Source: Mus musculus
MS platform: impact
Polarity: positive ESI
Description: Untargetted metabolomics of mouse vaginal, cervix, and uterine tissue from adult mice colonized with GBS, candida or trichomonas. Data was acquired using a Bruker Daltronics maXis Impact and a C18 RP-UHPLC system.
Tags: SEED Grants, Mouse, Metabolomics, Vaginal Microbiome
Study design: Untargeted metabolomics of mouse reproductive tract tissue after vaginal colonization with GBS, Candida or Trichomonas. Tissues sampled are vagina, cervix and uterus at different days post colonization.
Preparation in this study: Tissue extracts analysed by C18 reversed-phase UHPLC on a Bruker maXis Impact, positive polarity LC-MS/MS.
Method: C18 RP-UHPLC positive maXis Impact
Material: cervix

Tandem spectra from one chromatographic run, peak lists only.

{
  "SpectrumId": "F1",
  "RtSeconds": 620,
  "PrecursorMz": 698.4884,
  "moz": [90.9773, 115.1143, 129.9916, 158.9626, 173.1520, 226.9499, 265.9648, 311.2937, 312.2963, 354.8965, 362.9246, 430.9097, 698.4908],
  "abundance": [3, 1, 1, 5, 1, 18, 1, 4, 1, 1, 2, 1, 100]
}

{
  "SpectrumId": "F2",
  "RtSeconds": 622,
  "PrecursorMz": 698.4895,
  "moz": [90.9768, 158.9647, 216.9228, 218.9164, 226.9510, 265.9641, 294.9407, 311.2972, 362.9239, 430.9095, 696.6490, 698.4915],
  "abundance": [2, 6, 1, 1, 18, 2, 2, 3, 2, 1, 2, 100]
}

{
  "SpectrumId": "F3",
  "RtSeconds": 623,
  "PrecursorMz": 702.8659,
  "moz": [90.9750, 158.9617, 184.0736, 197.9761, 216.9230, 226.9509, 265.9590, 294.9358, 362.9299, 430.9135, 698.9916, 699.4005, 699.4954, 699.9924, 700.4160, 700.4987],
  "abundance": [7, 19, 4, 4, 4, 100, 8, 5, 9, 11, 26, 7, 65, 40, 4, 13]
}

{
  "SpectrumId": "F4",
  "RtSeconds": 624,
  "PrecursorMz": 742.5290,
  "moz": [129.9843, 158.9600, 200.9520, 226.9501, 255.1992, 255.2315, 256.2371, 265.9611, 283.2625, 284.2663, 311.2929, 312.2944, 313.2967, 340.3214, 341.3253, 352.2794, 368.3511, 380.3096, 408.3391, 599.5204, 618.5433, 742.5269],
  "abundance": [4, 4, 9, 24, 8, 33, 5, 29, 100, 26, 40, 20, 7, 50, 15, 4, 17, 5, 5, 5, 13, 99]
}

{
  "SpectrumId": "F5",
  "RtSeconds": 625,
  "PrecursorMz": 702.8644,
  "moz": [90.9785, 158.9632, 226.9506, 227.9602, 265.9635, 294.9396, 362.9273, 430.9108, 698.9888, 699.4925, 699.9918, 700.5388],
  "abundance": [9, 35, 100, 3, 19, 5, 12, 8, 9, 17, 10, 3]
}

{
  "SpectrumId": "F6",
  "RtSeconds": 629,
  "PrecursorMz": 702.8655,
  "moz": [90.9760, 129.9862, 158.9637, 197.9765, 216.9221, 226.9509, 265.9627, 362.9261, 430.9158, 699.4835, 700.5166],
  "abundance": [12, 4, 27, 4, 3, 100, 7, 18, 6, 7, 6]
}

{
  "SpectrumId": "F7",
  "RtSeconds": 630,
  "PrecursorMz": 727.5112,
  "moz": [90.9774, 216.9201, 226.9480, 576.4861, 708.7109, 725.5085, 727.5110],
  "abundance": [3, 7, 4, 3, 3, 3, 100]
}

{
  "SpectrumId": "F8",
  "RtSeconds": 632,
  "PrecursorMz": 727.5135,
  "moz": [148.9964, 648.5526, 649.5561, 725.4932, 727.5106],
  "abundance": [2, 6, 4, 2, 100]
}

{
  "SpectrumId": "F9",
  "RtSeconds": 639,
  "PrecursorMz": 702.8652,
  "moz": [90.9751, 129.9866, 158.9636, 184.0779, 197.9724, 226.9089, 226.9503, 227.9548, 228.9599, 243.9433, 265.9583, 294.9399, 362.9266, 363.9239, 430.9131, 700.4732],
  "abundance": [7, 5, 26, 2, 2, 3, 100, 3, 3, 2, 5, 7, 15, 2, 8, 2]
}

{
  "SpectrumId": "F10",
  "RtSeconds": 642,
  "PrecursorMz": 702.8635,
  "moz": [90.9782, 129.9867, 158.9632, 226.9503, 227.9553, 265.9616, 294.9364, 362.9258, 430.9175],
  "abundance": [6, 5, 28, 100, 5, 9, 8, 20, 6]
}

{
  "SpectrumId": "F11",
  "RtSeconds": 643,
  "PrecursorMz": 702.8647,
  "moz": [90.9760, 129.9875, 158.9627, 197.9748, 216.9194, 226.9494, 227.9532, 265.9615, 294.9373, 362.9274, 430.9138],
  "abundance": [2, 7, 31, 2, 2, 100, 5, 6, 4, 17, 5]
}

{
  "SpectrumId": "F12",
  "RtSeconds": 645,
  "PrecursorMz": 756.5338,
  "moz": [90.9758, 115.1128, 158.9619, 184.0726, 216.9215, 218.9182, 226.9505, 252.8757, 265.9635, 294.9402, 352.8990, 756.5341],
  "abundance": [7, 6, 14, 42, 27, 4, 49, 4, 12, 5, 8, 100]
}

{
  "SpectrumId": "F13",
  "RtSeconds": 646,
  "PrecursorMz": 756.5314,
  "moz": [129.9880, 158.9642, 184.0737, 216.9218, 226.9504, 265.9623, 352.8961, 420.8828, 430.9081, 756.5298],
  "abundance": [3, 10, 16, 12, 31, 7, 4, 2, 2, 100]
}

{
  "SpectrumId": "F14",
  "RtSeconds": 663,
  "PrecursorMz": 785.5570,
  "moz": [90.9791, 146.9817, 158.9626, 184.0736, 216.9226, 226.9503, 227.9503, 243.9416, 265.9612, 294.9376, 304.9760, 311.2924, 362.9226, 430.9130, 447.9044, 760.5239, 785.5547],
  "abundance": [4, 4, 11, 22, 6, 50, 4, 12, 9, 4, 5, 6, 7, 4, 8, 3, 100]
}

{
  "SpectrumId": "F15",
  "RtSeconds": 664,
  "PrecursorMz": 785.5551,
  "moz": [90.9739, 129.9877, 146.9778, 158.9614, 174.9364, 175.9539, 184.0712, 216.9230, 226.9496, 243.9413, 265.9579, 311.9263, 362.9236, 430.9067, 785.5526],
  "abundance": [4, 6, 5, 13, 4, 4, 20, 5, 48, 11, 6, 4, 9, 4, 100]
}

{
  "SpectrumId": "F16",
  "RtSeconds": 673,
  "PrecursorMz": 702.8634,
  "moz": [90.9767, 129.9884, 158.9632, 226.9502, 227.9540, 265.9623, 294.9369, 362.9248, 430.9114],
  "abundance": [6, 3, 19, 100, 5, 6, 7, 13, 5]
}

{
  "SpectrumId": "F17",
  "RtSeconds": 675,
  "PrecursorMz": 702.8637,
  "moz": [90.9772, 129.9877, 158.9629, 226.9498, 227.9532, 265.9633, 294.9385, 362.9250, 430.9114],
  "abundance": [8, 3, 18, 100, 6, 5, 9, 14, 7]
}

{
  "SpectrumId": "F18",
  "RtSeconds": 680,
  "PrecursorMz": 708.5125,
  "moz": [90.9772, 129.9862, 158.9637, 197.9743, 216.9216, 226.9501, 228.9545, 265.9602, 439.2040, 495.2659, 496.2713, 551.3291, 552.3355, 553.3378, 607.3918, 608.3972, 609.3992, 663.3777, 663.4551, 664.3775, 664.4567, 665.4581],
  "abundance": [5, 7, 7, 4, 3, 18, 4, 10, 6, 52, 20, 100, 36, 5, 95, 36, 11, 3, 81, 4, 45, 9]
}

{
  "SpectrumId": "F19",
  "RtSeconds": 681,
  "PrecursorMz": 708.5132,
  "moz": [129.9869, 226.9504, 265.9575, 439.2016, 440.2090, 495.2650, 496.2675, 497.2720, 551.3286, 552.3338, 553.3359, 607.3914, 608.3947, 609.3972, 663.4537, 664.4590, 665.4599, 708.5084],
  "abundance": [2, 4, 3, 9, 3, 56, 15, 6, 84, 33, 5, 100, 38, 8, 84, 34, 9, 3]
}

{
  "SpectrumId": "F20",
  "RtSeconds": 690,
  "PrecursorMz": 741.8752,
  "moz": [90.9784, 129.9874, 158.9627, 197.9750, 198.9533, 226.9505, 265.9607, 266.9662, 294.9351, 313.2714, 333.9492, 362.9285, 401.9318, 469.9264, 599.5050, 600.5186],
  "abundance": [6, 25, 19, 15, 5, 72, 100, 11, 7, 5, 5, 8, 10, 9, 13, 5]
}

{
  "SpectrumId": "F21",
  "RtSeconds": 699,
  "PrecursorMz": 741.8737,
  "moz": [90.9781, 129.9868, 158.9631, 197.9743, 226.9527, 265.9616, 294.9298, 336.9254, 362.9237, 401.9355, 469.9283, 599.5123],
  "abundance": [7, 17, 23, 10, 69, 100, 5, 5, 12, 14, 5, 8]
}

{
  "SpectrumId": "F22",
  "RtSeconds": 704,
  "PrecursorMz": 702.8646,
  "moz": [90.9768, 129.9863, 158.9632, 226.9499, 227.9523, 265.9622, 294.9398, 362.9259, 430.9158],
  "abundance": [7, 5, 20, 100, 5, 5, 7, 16, 9]
}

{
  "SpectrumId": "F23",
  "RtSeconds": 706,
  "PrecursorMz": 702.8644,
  "moz": [90.9772, 129.9861, 158.9627, 226.9500, 227.9543, 228.9526, 265.9598, 294.9389, 362.9244, 430.9120],
  "abundance": [5, 2, 22, 100, 3, 3, 3, 4, 16, 5]
}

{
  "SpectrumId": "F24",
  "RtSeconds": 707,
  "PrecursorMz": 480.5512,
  "moz": [480.5493],
  "abundance": [100]
}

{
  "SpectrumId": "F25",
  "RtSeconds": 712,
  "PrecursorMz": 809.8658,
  "moz": [90.9764, 129.9879, 158.9628, 197.9714, 226.9501, 265.9617, 266.9619, 362.9248, 401.9359, 430.9119, 469.9219, 470.9435, 498.8984, 537.9098],
  "abundance": [4, 13, 17, 8, 89, 100, 5, 11, 31, 23, 13, 6, 5, 6]
}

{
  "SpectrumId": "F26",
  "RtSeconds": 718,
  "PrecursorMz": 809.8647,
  "moz": [90.9767, 129.9877, 158.9625, 197.9729, 226.9499, 265.9605, 266.9626, 294.9355, 333.9435, 362.9288, 401.9353, 430.9076, 469.9246],
  "abundance": [7, 8, 25, 11, 100, 96, 7, 5, 5, 22, 26, 11, 15]
}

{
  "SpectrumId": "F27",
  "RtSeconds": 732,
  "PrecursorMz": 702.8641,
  "moz": [90.9770, 158.9637, 184.0726, 226.9506, 227.9537, 294.9376, 362.9258, 430.9136],
  "abundance": [6, 21, 2, 100, 3, 6, 16, 7]
}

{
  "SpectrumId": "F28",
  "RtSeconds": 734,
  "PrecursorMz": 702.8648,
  "moz": [90.9767, 158.9632, 184.0718, 226.9505, 227.9545, 294.9379, 362.9248, 430.9127],
  "abundance": [8, 27, 4, 100, 4, 6, 16, 7]
}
